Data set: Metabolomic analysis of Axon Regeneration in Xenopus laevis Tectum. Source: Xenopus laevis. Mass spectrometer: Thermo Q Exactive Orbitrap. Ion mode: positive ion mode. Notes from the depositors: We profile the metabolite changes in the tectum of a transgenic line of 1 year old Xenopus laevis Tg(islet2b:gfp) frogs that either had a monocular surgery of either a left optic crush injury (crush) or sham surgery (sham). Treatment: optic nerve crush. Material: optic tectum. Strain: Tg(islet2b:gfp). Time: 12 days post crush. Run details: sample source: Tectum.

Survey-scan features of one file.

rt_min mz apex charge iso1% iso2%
2.18 680.4407 2.7e5 1 34 -
2.18 182.1900 2.6e5 - - -
2.18 195.1488 2.6e5 - - -
2.18 543.2470 2.4e5 - - -
2.18 548.3625 2.4e5 - - -
2.18 251.1846 2.4e5 - - -
2.18 146.9800 2.3e5 - - -
2.18 449.2859 2.3e5 - - -
2.18 518.3159 2.2e5 - - -
2.18 285.2895 2.2e5 - - -
2.18 402.3719 2.1e5 - - -
2.18 127.1229 2.1e5 - - -
2.18 472.3619 2.1e5 - - -
2.18 752.5131 2.1e5 - - -
2.18 252.1435 2.1e5 - - -
2.18 222.1695 2.0e5 - - -
2.18 283.1744 2.0e5 - - -
2.18 336.2732 2.0e5 - - -
2.18 271.2737 2.0e5 - - -
2.18 296.2423 1.9e5 - - -
2.18 156.0418 1.9e5 - - -
2.18 483.2471 1.9e5 - - -
2.18 162.1273 1.9e5 - - -
2.18 606.3677 1.9e5 - - -
2.18 387.0860 1.8e5 - - -
2.18 148.0965 1.8e5 - - -
2.18 359.2213 1.8e5 - - -
2.18 258.2784 1.7e5 - - -
2.18 134.0961 1.7e5 - - -
2.18 276.2680 1.7e5 - - -
2.18 174.0173 1.7e5 - - -
2.18 796.5396 1.6e5 - - -
2.18 719.3503 1.6e5 - - -
2.18 358.3459 1.6e5 - - -
2.18 468.3882 1.5e5 - - -
2.18 571.2994 1.4e5 - - -
2.18 506.3231 1.4e5 - - -
2.18 724.4665 1.3e5 - - -
2.18 358.2336 1.3e5 - - -
2.18 650.3939 1.3e5 - - -
